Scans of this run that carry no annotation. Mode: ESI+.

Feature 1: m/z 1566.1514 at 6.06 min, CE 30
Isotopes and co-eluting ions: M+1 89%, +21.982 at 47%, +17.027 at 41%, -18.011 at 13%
above 20% of base peak at m/z 184.0734 / 629.5497 / 655.5663.
5-20% at m/z 81.0698 / 95.0854 / 304.1944 / 341.3053.
below 5% at m/z 71.0855 / 93.0696 / 109.1016 / 133.1004 / 712.1072 / 796.5824 / 814.5208.

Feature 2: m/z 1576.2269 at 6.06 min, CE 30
above 20% of base peak at m/z 184.0734 / 788.6163.
5-20% at m/z 86.0965 / 125.0000 / 1576.2225.
below 5% at m/z 71.0730 / 104.1071 / 198.0894 / 802.6279.

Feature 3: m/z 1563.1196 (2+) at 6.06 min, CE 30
above 20% of base peak at m/z 120.9662 / 164.0083 / 184.0738 / 651.5316 / 652.5351 / 792.5508 / 793.5541.
5-20% at m/z 304.2105 / 629.5468 / 630.5533 / 749.5048 / 750.5078.
below 5% at m/z 146.9818 / 341.3066.

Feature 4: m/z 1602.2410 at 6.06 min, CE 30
above 20% of base peak at m/z 184.0734.
5-20% at m/z 86.0965 / 788.6171 / 810.5966 / 814.6370 / 1602.2328.
below 5% at m/z 98.9841 / 104.1068 / 124.9999 / 146.9817 / 198.0899 / 304.2238 / 627.5286 / 751.5226.

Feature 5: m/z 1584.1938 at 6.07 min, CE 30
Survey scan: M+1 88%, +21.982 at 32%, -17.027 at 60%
above 20% of base peak at m/z 184.0734.
5-20% at m/z 86.0966 / 788.6166 / 814.5068.
below 5% at m/z 124.9995 / 146.9816 / 167.9800 / 304.2268.

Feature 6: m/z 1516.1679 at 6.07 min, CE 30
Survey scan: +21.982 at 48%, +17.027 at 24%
above 20% of base peak at m/z 184.0735 / 788.6141.
5-20% at m/z 304.2010.
below 5% at m/z 85.3546 / 86.0963 / 373.3801 / 480.4778 / 712.8835 / 736.5920 / 1488.2802.

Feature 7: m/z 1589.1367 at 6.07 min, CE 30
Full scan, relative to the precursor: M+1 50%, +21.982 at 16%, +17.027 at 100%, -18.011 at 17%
above 20% of base peak at m/z 120.9662 / 164.0078 / 184.0733 / 304.1979 / 629.5491 / 630.5531 / 651.5274 / 677.5479 / 678.5483 / 776.5253 / 792.5447 / 793.5486 / 818.5734 / 819.5740.

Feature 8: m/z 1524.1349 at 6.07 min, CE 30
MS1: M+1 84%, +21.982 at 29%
above 20% of base peak at m/z 81.0701 / 304.2005 / 391.3210 / 629.5497 / 655.5630.
5-20% at m/z 82.2302 / 91.0542 / 95.0857 / 103.9549 / 109.1013 / 184.0732 / 444.3146 / 613.5543 / 630.5543.

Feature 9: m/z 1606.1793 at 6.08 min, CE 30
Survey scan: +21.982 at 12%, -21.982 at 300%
above 20% of base peak at m/z 86.0967 / 146.9815 / 184.0735 / 810.5990 / 811.6040 / 814.5272 / 815.5337 / 836.6119 / 837.6248.
5-20% at m/z 304.1923 / 304.2324 / 627.5264 / 777.5385 / 778.5472.

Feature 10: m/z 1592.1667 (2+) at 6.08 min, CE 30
above 20% of base peak at m/z 184.0737 / 304.2134 / 655.5664.
5-20% at m/z 95.0853 / 132.0559 / 146.9817 / 174.4258 / 178.1319 / 510.6821 / 681.5806 / 712.8103 / 796.5778 / 3020.3989.

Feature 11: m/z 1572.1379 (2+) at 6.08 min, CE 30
above 20% of base peak at m/z 184.0735 / 304.2268.
5-20% at m/z 86.0962 / 146.9824 / 164.0079 / 304.1852 / 539.2094 / 630.2453 / 630.5574 / 714.0629 / 788.6041 / 810.5945 / 814.5377 / 1043.1259.

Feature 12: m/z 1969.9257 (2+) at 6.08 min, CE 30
above 20% of base peak at m/z 184.0732 / 304.2132 / 814.5331 / 815.5313.
5-20% at m/z 86.0964 / 146.9820 / 651.5285 / 710.6907 / 788.6108 / 789.6161 / 792.5458 / 810.5917 / 1571.2543.
below 5% at m/z 793.5504.

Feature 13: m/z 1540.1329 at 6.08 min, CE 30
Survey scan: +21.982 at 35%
above 20% of base peak at m/z 341.3051 / 629.5502.
5-20% at m/z 81.0699 / 93.0701 / 95.0856.
below 5% at m/z 71.0855 / 79.0542 / 85.1012 / 107.0856 / 109.1011 / 121.1013 / 184.0731 / 205.1957 / 770.5684.

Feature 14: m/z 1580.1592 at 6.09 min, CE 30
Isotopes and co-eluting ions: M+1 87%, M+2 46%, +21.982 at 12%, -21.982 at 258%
above 20% of base peak at m/z 86.0965 / 146.9818 / 184.0733 / 627.5319 / 628.5329 / 751.5233 / 810.5980 / 811.6021.
5-20% at m/z 304.2024 / 605.5482 / 606.5515 / 752.5244.
below 5% at m/z 95.0857 / 712.9164.

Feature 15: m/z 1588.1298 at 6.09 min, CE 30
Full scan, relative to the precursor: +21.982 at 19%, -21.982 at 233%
above 20% of base peak at m/z 120.9662 / 164.0080 / 184.0733 / 341.3072 / 629.5500 / 651.5259 / 677.5485 / 792.5530 / 818.5680.
5-20% at m/z 71.0857 / 304.1935 / 655.5590 / 749.5095 / 775.5217.

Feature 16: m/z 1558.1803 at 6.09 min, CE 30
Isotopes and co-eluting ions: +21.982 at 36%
above 20% of base peak at m/z 184.0734 / 788.6173.
5-20% at m/z 86.0965.
below 5% at m/z 125.0001 / 304.2072.

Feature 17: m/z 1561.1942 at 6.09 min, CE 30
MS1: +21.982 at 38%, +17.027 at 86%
above 20% of base peak at m/z 184.0735.
5-20% at m/z 86.0965 / 185.0769 / 304.1934 / 304.2338 / 629.5568 / 789.6141 / 790.6230.
below 5% at m/z 125.0002 / 186.0781 / 257.2102 / 712.6772 / 791.6162 / 1045.7598.

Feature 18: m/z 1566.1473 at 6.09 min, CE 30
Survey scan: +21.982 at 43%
above 20% of base peak at m/z 629.5496 / 655.5658.
5-20% at m/z 81.0700 / 93.0699 / 95.0854 / 184.0735 / 304.2242 / 341.3045.
below 5% at m/z 71.0857 / 72.8378 / 97.1011 / 109.1012 / 121.1014 / 796.5803.

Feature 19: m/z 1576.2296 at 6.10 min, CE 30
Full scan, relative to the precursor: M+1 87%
above 20% of base peak at m/z 184.0733.
5-20% at m/z 86.0965 / 304.2248 / 788.6104 / 789.6150.
below 5% at m/z 85.7049 / 124.9994 / 185.0762 / 197.4425 / 608.9865 / 631.9902 / 712.1312 / 792.3378 / 909.2608.

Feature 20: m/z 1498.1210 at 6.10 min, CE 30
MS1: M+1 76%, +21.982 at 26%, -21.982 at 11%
above 20% of base peak at m/z 304.2082 / 629.5492.
5-20% at m/z 178.9551 / 281.0502 / 337.2706 / 341.3040 / 488.1209 / 909.3597.

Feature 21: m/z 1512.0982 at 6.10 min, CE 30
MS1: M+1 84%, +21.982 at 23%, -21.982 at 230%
above 20% of base peak at m/z 120.9659 / 164.0077 / 304.1943 / 601.5131 / 651.5289 / 742.5331 / 792.5526.
5-20% at m/z 81.0701 / 316.3658 / 570.5242 / 579.5392 / 629.5538 / 699.4908 / 749.5076.

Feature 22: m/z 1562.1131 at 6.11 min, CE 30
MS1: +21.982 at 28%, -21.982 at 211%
above 20% of base peak at m/z 120.9660 / 164.0084 / 651.5320 / 792.5510.
5-20% at m/z 184.0732 / 304.2165 / 341.3030 / 629.5497 / 749.5071.
below 5% at m/z 88.0577 / 88.0631 / 95.0855 / 145.9968 / 815.5324.

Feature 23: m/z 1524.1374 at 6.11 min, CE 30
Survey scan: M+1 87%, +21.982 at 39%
above 20% of base peak at m/z 341.3066 / 391.3200 / 629.5499.
5-20% at m/z 77.7268 / 81.0700 / 95.0858 / 98.1371 / 148.6835 / 170.8882 / 240.9777 / 304.1939 / 362.1093 / 364.2620 / 735.3060.

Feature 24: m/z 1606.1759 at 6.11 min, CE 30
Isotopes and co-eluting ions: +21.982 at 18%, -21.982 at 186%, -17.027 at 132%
above 20% of base peak at m/z 86.0963 / 146.9817 / 167.9798 / 184.0734 / 304.1999 / 653.5429 / 814.5342 / 836.6182.
5-20% at m/z 304.2372 / 465.2397 / 530.2595 / 777.5397 / 810.5958 / 1570.9630.

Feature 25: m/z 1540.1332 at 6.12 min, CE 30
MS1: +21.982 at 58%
above 20% of base peak at m/z 341.3052 / 629.5497.
below 5% at m/z 71.0858 / 81.0701 / 83.0852 / 85.1013 / 93.0698 / 95.0855 / 109.1012 / 121.1013 / 184.0737 / 304.2162 / 629.6711 / 770.5663.

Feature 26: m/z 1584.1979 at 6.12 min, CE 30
above 20% of base peak at m/z 184.0734 / 814.5261 / 815.5217.
5-20% at m/z 86.0965 / 167.9798 / 304.2271 / 712.9014.
below 5% at m/z 83.6454 / 115.8234 / 142.8752 / 149.4986 / 465.2360 / 789.6141 / 1450.1321.

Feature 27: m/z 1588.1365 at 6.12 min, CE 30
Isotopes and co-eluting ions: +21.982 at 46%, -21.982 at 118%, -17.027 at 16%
above 20% of base peak at m/z 120.9660 / 164.0087 / 184.0724 / 304.2172 / 629.5474 / 651.5406 / 776.6969 / 792.5555 / 818.5663.
5-20% at m/z 80.6426 / 120.6411 / 195.3599 / 280.8574 / 310.3896.

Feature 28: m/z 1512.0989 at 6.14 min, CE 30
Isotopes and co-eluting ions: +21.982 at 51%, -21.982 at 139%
above 20% of base peak at m/z 120.9658 / 164.0088 / 304.1944 / 651.5302 / 742.5299 / 792.5502.
5-20% at m/z 72.7418 / 124.8173 / 128.5123 / 180.4464 / 286.0058 / 579.5242 / 728.0790 / 1096.1984.

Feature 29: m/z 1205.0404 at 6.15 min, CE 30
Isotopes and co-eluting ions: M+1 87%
above 20% of base peak at m/z 588.5319 / 639.4955.
5-20% at m/z 599.5022.
below 5% at m/z 71.0524 / 73.0832 / 89.9517 / 218.2186 / 304.1968 / 304.2306 / 588.4225 / 588.6956 / 618.2366 / 710.5125 / 865.7230.

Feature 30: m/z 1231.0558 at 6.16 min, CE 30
above 20% of base peak at m/z 588.5331 / 665.5121.
5-20% at m/z 304.2089.
below 5% at m/z 91.9461 / 135.9910 / 149.1628 / 170.0470 / 218.9570 / 278.7826 / 597.0640 / 651.2925 / 710.4979.

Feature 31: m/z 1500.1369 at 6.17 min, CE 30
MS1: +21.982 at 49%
above 20% of base peak at m/z 391.3213 / 605.5516.
5-20% at m/z 81.0701 / 95.0857 / 304.2214 / 363.2893 / 364.2592 / 392.2932 / 613.5529.
below 5% at m/z 83.0857 / 304.1856 / 711.9005 / 872.5095 / 1033.5360.

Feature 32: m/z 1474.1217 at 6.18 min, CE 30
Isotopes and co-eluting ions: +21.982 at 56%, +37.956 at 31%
above 20% of base peak at m/z 304.2158 / 391.3184 / 579.5353.
5-20% at m/z 81.0695 / 87.9962 / 363.2895 / 364.2595 / 537.0486 / 710.6259 / 1342.9841.

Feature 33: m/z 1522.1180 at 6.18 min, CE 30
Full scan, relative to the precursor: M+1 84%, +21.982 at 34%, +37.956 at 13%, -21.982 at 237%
above 20% of base peak at m/z 120.9662 / 164.0085 / 304.2274 / 605.5522 / 627.5303 / 733.5134 / 768.5535 / 776.5566.
5-20% at m/z 202.5614 / 712.1321 / 725.5044 / 734.5125 / 1229.2428 / 1310.3777.

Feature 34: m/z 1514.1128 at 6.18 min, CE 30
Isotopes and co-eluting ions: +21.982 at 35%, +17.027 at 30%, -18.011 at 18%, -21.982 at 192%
above 20% of base peak at m/z 120.9662 / 164.0083 / 605.5513 / 627.5342 / 768.5513.
5-20% at m/z 184.0742 / 304.2235 / 725.5150.
below 5% at m/z 83.0855 / 109.1013 / 712.0601 / 712.1871 / 778.6063 / 1390.2802.

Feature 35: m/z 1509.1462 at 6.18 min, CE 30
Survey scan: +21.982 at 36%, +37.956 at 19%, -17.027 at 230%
above 20% of base peak at m/z 81.0700 / 95.0857 / 304.2037 / 363.2902 / 364.2580 / 391.3207 / 392.3298.
5-20% at m/z 79.0542 / 93.0701 / 109.1013 / 184.0741 / 266.2845 / 613.5528 / 771.3225.

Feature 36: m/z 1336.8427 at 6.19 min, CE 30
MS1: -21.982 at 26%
above 20% of base peak at m/z 971.7117 / 1336.8429.
5-20% at m/z 304.1952 / 969.7073 / 970.7027.
below 5% at m/z 150.0160 / 243.1503 / 296.8038 / 388.1227 / 695.8119 / 1133.7646 / 1140.3412 / 1154.9697.

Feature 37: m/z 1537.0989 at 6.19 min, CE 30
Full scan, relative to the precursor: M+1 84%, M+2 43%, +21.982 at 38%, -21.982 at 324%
above 20% of base peak at m/z 167.9801 / 184.0737 / 790.5328 / 791.5365.
5-20% at m/z 185.9903 / 304.2238 / 441.2405 / 463.2260 / 506.2580 / 605.5458 / 606.5525 / 712.2443 / 747.4878.
below 5% at m/z 129.9302.

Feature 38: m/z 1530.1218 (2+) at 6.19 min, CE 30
above 20% of base peak at m/z 120.9662 / 164.0087 / 304.2172 / 733.5175 / 776.5557 / 790.5261.
5-20% at m/z 184.0737 / 279.2706 / 605.5550 / 635.5386 / 643.5715 / 768.5453 / 1989.9164.
below 5% at m/z 155.3039.

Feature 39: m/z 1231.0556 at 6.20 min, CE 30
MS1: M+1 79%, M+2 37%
above 20% of base peak at m/z 588.5336 / 665.5093.
5-20% at m/z 304.2227 / 712.2339.
below 5% at m/z 132.8626 / 254.1968.

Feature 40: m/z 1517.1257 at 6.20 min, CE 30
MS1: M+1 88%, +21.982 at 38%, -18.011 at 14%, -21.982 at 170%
above 20% of base peak at m/z 120.9657 / 164.0086 / 184.0729 / 304.1930 / 605.5490 / 606.5513 / 628.5386 / 629.5424 / 630.5455 / 769.5492 / 770.5516.
5-20% at m/z 627.5295 / 712.4543 / 1483.3506.

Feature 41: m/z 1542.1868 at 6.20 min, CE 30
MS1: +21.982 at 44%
above 20% of base peak at m/z 184.0733.
5-20% at m/z 185.0759 / 304.1917 / 304.2286 / 655.5607 / 788.6049 / 789.6155.
below 5% at m/z 154.9505 / 166.2700 / 173.7464 / 258.6498 / 604.7822 / 606.5538 / 710.6758.

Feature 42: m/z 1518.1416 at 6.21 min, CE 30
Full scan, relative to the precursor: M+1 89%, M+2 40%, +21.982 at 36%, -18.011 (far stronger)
above 20% of base peak at m/z 304.2130 / 605.5503 / 631.5664.
5-20% at m/z 71.0857 / 81.0699 / 95.0855 / 109.1005 / 120.9664 / 164.0086 / 184.0741 / 606.5472 / 630.5482 / 768.5463 / 790.5244.

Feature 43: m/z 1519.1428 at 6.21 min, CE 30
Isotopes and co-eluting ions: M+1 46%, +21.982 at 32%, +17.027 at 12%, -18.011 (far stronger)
above 20% of base peak at m/z 95.0855 / 120.9662 / 164.0081 / 184.0732 / 304.2054 / 605.5508 / 606.5544 / 631.5626 / 632.5696 / 768.5547.
5-20% at m/z 81.0699 / 83.0853 / 109.1009 / 769.5480.

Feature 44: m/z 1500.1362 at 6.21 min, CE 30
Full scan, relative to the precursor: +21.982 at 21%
above 20% of base peak at m/z 391.3205 / 605.5499.
5-20% at m/z 81.0699 / 95.0855 / 109.1013 / 364.2610 / 613.5555.
below 5% at m/z 83.0855 / 93.0699 / 97.1013 / 121.1015 / 135.1167 / 363.2893 / 754.5760.

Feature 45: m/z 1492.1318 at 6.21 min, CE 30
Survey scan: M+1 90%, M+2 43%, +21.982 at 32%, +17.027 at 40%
above 20% of base peak at m/z 605.5496.
5-20% at m/z 95.0855.
below 5% at m/z 71.0855 / 81.0699 / 83.0855 / 85.1012 / 97.1012 / 109.1011 / 111.1165 / 121.1014 / 135.1168 / 265.2515 / 308.2954 / 746.5693.

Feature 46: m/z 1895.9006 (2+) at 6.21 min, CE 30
above 20% of base peak at m/z 120.9664 / 164.0082 / 304.1976 / 605.5500 / 627.5338 / 768.5515 / 769.5511 / 776.5569 / 777.5618 / 790.5340.
5-20% at m/z 606.5583 / 725.5071 / 733.5059 / 791.5362.

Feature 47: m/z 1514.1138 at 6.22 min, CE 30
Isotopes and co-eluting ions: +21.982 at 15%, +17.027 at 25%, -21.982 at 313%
above 20% of base peak at m/z 120.9661 / 164.0083 / 605.5501 / 627.5305 / 628.5341 / 768.5507 / 769.5540.
5-20% at m/z 95.0853 / 184.0733 / 304.2211 / 606.5544 / 725.5126 / 726.5082.
below 5% at m/z 81.0696.

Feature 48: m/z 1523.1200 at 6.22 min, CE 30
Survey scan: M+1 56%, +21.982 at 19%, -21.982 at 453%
above 20% of base peak at m/z 120.9661 / 164.0081 / 605.5513 / 627.5336 / 628.5325 / 768.5522 / 769.5558 / 776.5531 / 777.5637.
5-20% at m/z 81.0699 / 95.0857 / 725.5123 / 733.5095 / 734.5125.

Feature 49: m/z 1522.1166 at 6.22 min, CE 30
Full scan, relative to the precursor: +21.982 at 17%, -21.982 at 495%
above 20% of base peak at m/z 120.9661 / 164.0082 / 605.5519 / 627.5320 / 733.5159 / 768.5523 / 776.5549.
5-20% at m/z 304.2066 / 635.5308 / 725.5078.
below 5% at m/z 93.0699 / 95.0853 / 279.2679 / 493.2660.

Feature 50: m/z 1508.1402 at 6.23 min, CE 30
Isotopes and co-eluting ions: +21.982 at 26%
above 20% of base peak at m/z 364.2610 / 391.3205.
5-20% at m/z 79.0544 / 81.0700 / 83.0855 / 93.0697 / 95.0858 / 107.0856 / 121.1007 / 266.2846 / 279.2684 / 363.2892 / 613.5562 / 754.5721.

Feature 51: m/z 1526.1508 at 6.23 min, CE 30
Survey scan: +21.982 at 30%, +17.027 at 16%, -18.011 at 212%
above 20% of base peak at m/z 95.0852 / 364.2591 / 391.3196 / 605.5511 / 631.5656.
5-20% at m/z 81.0697 / 93.0698 / 107.0851 / 120.9663 / 164.0081 / 184.0738 / 304.1923 / 390.2755 / 776.5627.

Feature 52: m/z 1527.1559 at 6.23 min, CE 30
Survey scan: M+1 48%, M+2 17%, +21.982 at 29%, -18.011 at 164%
above 20% of base peak at m/z 81.0698 / 95.0853 / 184.0730 / 304.2136 / 390.2764 / 391.3213 / 392.3240 / 605.5512 / 606.5533 / 631.5645 / 632.5746.
5-20% at m/z 109.1008 / 121.1010 / 364.2628.

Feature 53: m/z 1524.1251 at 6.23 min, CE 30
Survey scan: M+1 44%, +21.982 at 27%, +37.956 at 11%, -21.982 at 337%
above 20% of base peak at m/z 120.9660 / 164.0081 / 304.1952 / 768.5425 / 769.5564 / 770.5552 / 776.5511 / 777.5572 / 778.5669.
5-20% at m/z 304.2343 / 605.5523 / 606.5481 / 629.5425 / 734.5112.

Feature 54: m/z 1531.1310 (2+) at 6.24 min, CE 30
above 20% of base peak at m/z 120.9659 / 164.0082 / 304.1987 / 605.5503 / 643.5640 / 644.5631 / 733.5079 / 776.5553 / 777.5603.
5-20% at m/z 184.0730 / 768.5422 / 981.3009 / 2331.7959 / 2385.0581.

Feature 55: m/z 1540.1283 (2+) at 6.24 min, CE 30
above 20% of base peak at m/z 120.9665 / 164.0083 / 304.2198 / 768.5511 / 794.5660.
5-20% at m/z 91.6015 / 184.0743 / 627.5364 / 645.5610 / 653.5461 / 710.7101 / 751.5104 / 994.4968 / 2193.8447.

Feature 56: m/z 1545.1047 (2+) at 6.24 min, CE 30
above 20% of base peak at m/z 184.0739 / 304.2009 / 790.5358 / 791.5362 / 798.5303 / 799.5353.
5-20% at m/z 74.5863 / 164.0074 / 167.9793 / 282.4500 / 374.3776 / 450.4611 / 710.7380 / 768.5509.

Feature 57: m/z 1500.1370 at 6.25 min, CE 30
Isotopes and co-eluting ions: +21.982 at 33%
above 20% of base peak at m/z 391.3206 / 605.5501.
5-20% at m/z 81.0699 / 93.0700 / 95.0855 / 97.1015 / 184.0728 / 364.2620 / 613.5540.
below 5% at m/z 109.1014 / 121.1014 / 304.2247 / 363.2888 / 754.5753.

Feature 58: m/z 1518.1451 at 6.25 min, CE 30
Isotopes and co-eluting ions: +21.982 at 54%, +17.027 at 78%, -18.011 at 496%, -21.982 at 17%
above 20% of base peak at m/z 184.0735 / 304.2176 / 605.5493 / 631.5658.
5-20% at m/z 70.1708 / 81.0700 / 83.0857 / 95.0851 / 120.9660 / 164.0083 / 248.0720 / 712.2275 / 857.7800.
below 5% at m/z 746.5713.

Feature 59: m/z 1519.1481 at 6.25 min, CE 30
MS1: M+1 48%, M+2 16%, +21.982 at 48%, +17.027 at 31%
above 20% of base peak at m/z 184.0730 / 304.2293 / 605.5511 / 606.5539 / 631.5669 / 632.5651.
5-20% at m/z 95.0855 / 97.1010 / 109.1012 / 120.9652 / 164.0089 / 304.1899 / 450.8817 / 512.6234.

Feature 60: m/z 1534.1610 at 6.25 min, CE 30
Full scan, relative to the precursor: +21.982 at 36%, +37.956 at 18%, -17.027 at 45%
above 20% of base peak at m/z 184.0732 / 304.2010 / 391.3216.
5-20% at m/z 81.0698 / 93.0699 / 95.0857 / 109.1006 / 120.9654 / 185.8116 / 364.2586 / 390.2763 / 710.7139 / 790.5227 / 1288.7937.

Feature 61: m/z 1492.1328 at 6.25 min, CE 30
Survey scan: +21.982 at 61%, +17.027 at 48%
above 20% of base peak at m/z 605.5500.
5-20% at m/z 95.0855 / 184.0730 / 304.2218.
below 5% at m/z 71.0854 / 81.0699 / 83.0853 / 85.1012 / 97.1010 / 109.1009 / 123.1166 / 265.2530 / 267.2696 / 308.2953.

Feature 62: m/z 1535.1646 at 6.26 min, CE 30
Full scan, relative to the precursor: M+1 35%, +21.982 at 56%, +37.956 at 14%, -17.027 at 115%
above 20% of base peak at m/z 184.0735 / 304.2072 / 391.3210 / 392.3233.
5-20% at m/z 77.5512 / 81.0701 / 93.0698 / 95.0856 / 119.3168 / 125.4172 / 364.2621 / 450.7407 / 710.6905 / 792.3557.

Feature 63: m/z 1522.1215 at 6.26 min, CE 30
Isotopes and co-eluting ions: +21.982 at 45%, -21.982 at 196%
above 20% of base peak at m/z 120.9661 / 164.0079 / 304.2035 / 733.5131 / 768.5489 / 769.5571 / 776.5506 / 777.5554.
5-20% at m/z 605.5560 / 627.5352 / 633.5751 / 637.6097 / 712.1967 / 725.5007.

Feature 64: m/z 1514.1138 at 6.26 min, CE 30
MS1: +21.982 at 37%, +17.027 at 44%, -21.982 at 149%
above 20% of base peak at m/z 120.9664 / 164.0074 / 304.2009 / 627.5303 / 768.5527.
5-20% at m/z 184.0741 / 234.3454 / 598.2601 / 605.5495 / 725.5009.
below 5% at m/z 71.5817 / 88.0649 / 296.7783 / 300.9892.

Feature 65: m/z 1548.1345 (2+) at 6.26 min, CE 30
above 20% of base peak at m/z 81.7237 / 120.9660 / 164.0082 / 189.9652 / 304.2076 / 759.5328 / 768.5524 / 776.5453 / 794.5705 / 802.5670 / 1593.5172.
5-20% at m/z 627.5270 / 726.3980 / 862.4979.

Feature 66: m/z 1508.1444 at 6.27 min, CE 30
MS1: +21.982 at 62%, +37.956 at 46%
above 20% of base peak at m/z 304.2173 / 363.2884 / 364.2641 / 391.3212 / 1191.3666.
5-20% at m/z 71.0732 / 74.1981 / 115.3520 / 166.5645 / 209.9724 / 252.7192 / 318.1154 / 705.3315.

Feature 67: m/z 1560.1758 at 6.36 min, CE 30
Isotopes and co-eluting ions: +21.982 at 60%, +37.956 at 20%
above 20% of base peak at m/z 304.2281 / 389.3063 / 392.2931.
5-20% at m/z 95.0856 / 121.1018 / 184.0736 / 425.5196 / 471.1148 / 587.8337 / 639.5710 / 712.3616 / 780.5822 / 790.1155 / 1074.4626.

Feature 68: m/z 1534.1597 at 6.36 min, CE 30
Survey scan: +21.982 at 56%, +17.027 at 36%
above 20% of base peak at m/z 304.2257 / 363.2903 / 389.3039 / 392.2928.
5-20% at m/z 79.0539 / 95.0854 / 107.0849 / 155.6342 / 263.6416 / 446.4176 / 530.4231 / 537.0705 / 639.5682 / 1353.1819.

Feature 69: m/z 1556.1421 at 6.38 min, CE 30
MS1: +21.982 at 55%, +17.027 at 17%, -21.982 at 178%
above 20% of base peak at m/z 120.9659 / 164.0082 / 304.2227 / 776.5496 / 777.5521 / 802.5668 / 803.5716.
5-20% at m/z 113.3000 / 167.5176 / 357.9114 / 576.9437 / 760.5184 / 934.5826 / 1514.7919.

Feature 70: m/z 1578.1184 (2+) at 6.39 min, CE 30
above 20% of base peak at m/z 798.5370 / 824.5541.
5-20% at m/z 167.9796 / 304.2163.
below 5% at m/z 75.6268 / 86.1642 / 106.0400 / 121.5300 / 124.9372 / 328.0208 / 399.4678 / 712.7209 / 1134.4052 / 1565.6957.

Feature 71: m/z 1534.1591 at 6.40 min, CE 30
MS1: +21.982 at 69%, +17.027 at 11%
above 20% of base peak at m/z 294.3143 / 304.1988 / 363.2886 / 389.3061 / 392.2916.
5-20% at m/z 73.4314 / 77.5627 / 81.0700 / 91.5473 / 93.0698 / 95.0854 / 96.3236 / 228.0746 / 639.5691.

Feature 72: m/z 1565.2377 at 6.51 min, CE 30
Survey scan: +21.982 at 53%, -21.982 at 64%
above 20% of base peak at m/z 86.0963 / 652.6005 / 776.5934 / 835.6669.
5-20% at m/z 146.9814 / 184.0731 / 304.1994 / 712.8624.
below 5% at m/z 93.8527 / 225.8186 / 282.7697 / 337.4599 / 514.5587 / 1429.1989.

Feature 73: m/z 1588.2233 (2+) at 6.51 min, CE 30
above 20% of base peak at m/z 86.0963 / 146.9817 / 184.0738 / 304.2099 / 652.6026 / 653.6046 / 776.5951 / 777.6052 / 835.6685 / 836.6673 / 1588.2107.
5-20% at m/z 221.7838 / 710.7310 / 774.5291.

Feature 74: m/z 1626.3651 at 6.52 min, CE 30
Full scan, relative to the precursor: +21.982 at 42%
above 20% of base peak at m/z 184.0734.
5-20% at m/z 86.0964 / 124.9998 / 185.0767 / 814.6873.
below 5% at m/z 71.0729 / 98.9840 / 104.1068 / 304.2055 / 813.6822.

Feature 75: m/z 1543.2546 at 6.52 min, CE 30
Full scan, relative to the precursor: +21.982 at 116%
above 20% of base peak at m/z 184.0734.
5-20% at m/z 86.0966 / 813.6851.
below 5% at m/z 124.9995 / 304.1963 / 304.9319 / 416.6750 / 705.7241 / 1187.3506.

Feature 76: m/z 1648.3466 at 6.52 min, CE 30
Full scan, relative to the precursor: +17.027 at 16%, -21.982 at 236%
above 20% of base peak at m/z 86.0965 / 146.9820 / 652.5998 / 653.6062 / 776.5927 / 777.5965 / 835.6672 / 836.6686.
5-20% at m/z 304.1953.
below 5% at m/z 92.8482 / 198.0898 / 304.2308 / 319.1902 / 836.4968.

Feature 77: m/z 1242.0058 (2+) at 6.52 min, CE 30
above 20% of base peak at m/z 86.0964 / 146.9818 / 652.6006 / 653.6039 / 776.5923 / 777.5956 / 835.6661 / 836.6700.
5-20% at m/z 1649.3031.
below 5% at m/z 86.2849 / 92.8482 / 304.1931 / 612.6085 / 837.6730.

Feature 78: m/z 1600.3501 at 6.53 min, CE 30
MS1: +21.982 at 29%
above 20% of base peak at m/z 184.0734.
5-20% at m/z 86.0965 / 124.9997 / 185.0773.
below 5% at m/z 71.0729 / 104.1068 / 304.1914 / 304.2292 / 787.6696 / 788.6656 / 813.6854 / 814.6835.

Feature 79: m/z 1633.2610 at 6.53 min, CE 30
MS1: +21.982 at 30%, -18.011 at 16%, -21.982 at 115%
above 20% of base peak at m/z 86.0965 / 146.9816 / 184.0732 / 304.1954 / 652.6003 / 653.6055 / 776.5908 / 777.5958 / 835.6668 / 836.6691.
5-20% at m/z 304.2363 / 610.2069 / 713.1261.
below 5% at m/z 394.1555.

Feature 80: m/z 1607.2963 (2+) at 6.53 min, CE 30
above 20% of base peak at m/z 86.0965 / 184.0733 / 652.6005 / 776.5901 / 809.6406 / 835.6663.
5-20% at m/z 146.9821 / 304.2013 / 626.5808 / 653.6010 / 710.7296 / 750.5773 / 777.6003 / 836.6707.

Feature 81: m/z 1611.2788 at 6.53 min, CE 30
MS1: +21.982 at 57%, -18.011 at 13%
above 20% of base peak at m/z 184.0734.
5-20% at m/z 86.0966 / 185.0767 / 304.2163.
below 5% at m/z 87.0325 / 124.9998 / 222.3508 / 634.9539 / 652.5955 / 702.3749 / 813.6855 / 814.6903 / 835.6717 / 1236.3553.

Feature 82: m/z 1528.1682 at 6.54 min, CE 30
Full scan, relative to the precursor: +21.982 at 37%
above 20% of base peak at m/z 339.2913 / 657.5840.
5-20% at m/z 95.0855 / 99.8761 / 109.1009 / 301.3058 / 304.1865 / 304.2274 / 392.2948 / 712.2859 / 761.4136 / 1128.1448.
below 5% at m/z 83.4028 / 233.5312.

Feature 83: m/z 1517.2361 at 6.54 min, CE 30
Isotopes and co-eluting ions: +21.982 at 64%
above 20% of base peak at m/z 184.0734.
below 5% at m/z 86.0966 / 103.0752 / 124.9999 / 189.5970 / 216.8989 / 304.1919 / 304.2302 / 306.0135 / 411.4771 / 450.8272 / 787.6662 / 813.6816 / 1443.0448.

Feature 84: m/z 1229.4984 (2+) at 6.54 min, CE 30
above 20% of base peak at m/z 86.0964 / 146.9819 / 626.5843 / 652.6008 / 653.6046 / 750.5743 / 776.5923 / 777.5930 / 809.6484 / 835.6663 / 836.6704.
5-20% at m/z 304.2218 / 627.5851 / 810.6447.

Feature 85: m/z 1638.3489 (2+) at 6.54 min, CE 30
above 20% of base peak at m/z 86.0964 / 184.0731 / 652.5984.
5-20% at m/z 72.3678 / 146.9818 / 304.1922 / 304.2315 / 653.6022 / 713.0007 / 775.7578 / 776.5862 / 835.6586 / 836.6632.
below 5% at m/z 491.8383.

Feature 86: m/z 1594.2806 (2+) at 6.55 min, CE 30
above 20% of base peak at m/z 184.0734 / 304.2076 / 809.6408 / 835.6647.
5-20% at m/z 86.0967 / 652.6030 / 653.6039 / 713.1982 / 713.3275 / 750.5763 / 776.5876 / 836.6694 / 1601.8826 / 2233.7539.

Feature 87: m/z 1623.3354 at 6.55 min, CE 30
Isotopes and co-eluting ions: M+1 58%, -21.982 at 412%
above 20% of base peak at m/z 86.0965 / 146.9819 / 626.5853 / 627.5869 / 652.6012 / 653.6069 / 750.5765 / 751.5813 / 776.5936 / 777.5993 / 809.6503 / 810.6573 / 835.6686 / 836.6718.

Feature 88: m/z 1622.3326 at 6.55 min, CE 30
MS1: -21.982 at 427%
above 20% of base peak at m/z 86.0965 / 146.9816 / 626.5844 / 652.6003 / 750.5757 / 776.5894 / 809.6503 / 835.6658.
5-20% at m/z 184.0734 / 198.0888 / 304.1991.
below 5% at m/z 71.0732 / 382.6867 / 710.7494.

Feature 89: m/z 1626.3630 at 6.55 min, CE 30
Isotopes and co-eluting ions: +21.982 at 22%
above 20% of base peak at m/z 184.0733.
5-20% at m/z 86.0964 / 124.9999 / 185.0768.
below 5% at m/z 71.0731 / 98.9842 / 104.1070 / 813.6843 / 814.6879.

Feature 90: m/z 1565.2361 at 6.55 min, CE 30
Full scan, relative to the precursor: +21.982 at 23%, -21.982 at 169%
above 20% of base peak at m/z 86.0965 / 146.9816 / 184.0735 / 652.6017 / 653.6024 / 776.5911 / 777.5940 / 835.6681 / 836.6701.
5-20% at m/z 146.3504 / 304.1933 / 304.2324 / 652.4917 / 710.7281.

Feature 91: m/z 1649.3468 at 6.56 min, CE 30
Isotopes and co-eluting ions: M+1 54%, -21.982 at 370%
above 20% of base peak at m/z 86.0965 / 146.9816 / 652.6002 / 653.6036 / 776.5916 / 777.5961 / 835.6663 / 836.6689.
5-20% at m/z 304.2039 / 1649.3523.
below 5% at m/z 72.5087 / 92.8482 / 198.0894 / 713.5270.

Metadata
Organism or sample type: Homo sapiens
Acquired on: Thermo Q Exactive HF hybrid Orbitrap
Material: iPSC-derived cardiomyocytes
Genotype: HADHA knockout
Time: 6 days
Mass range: highmz
Treatment: fatty acid supplementation
Method: reversed phase C18, positive mode
Dataset: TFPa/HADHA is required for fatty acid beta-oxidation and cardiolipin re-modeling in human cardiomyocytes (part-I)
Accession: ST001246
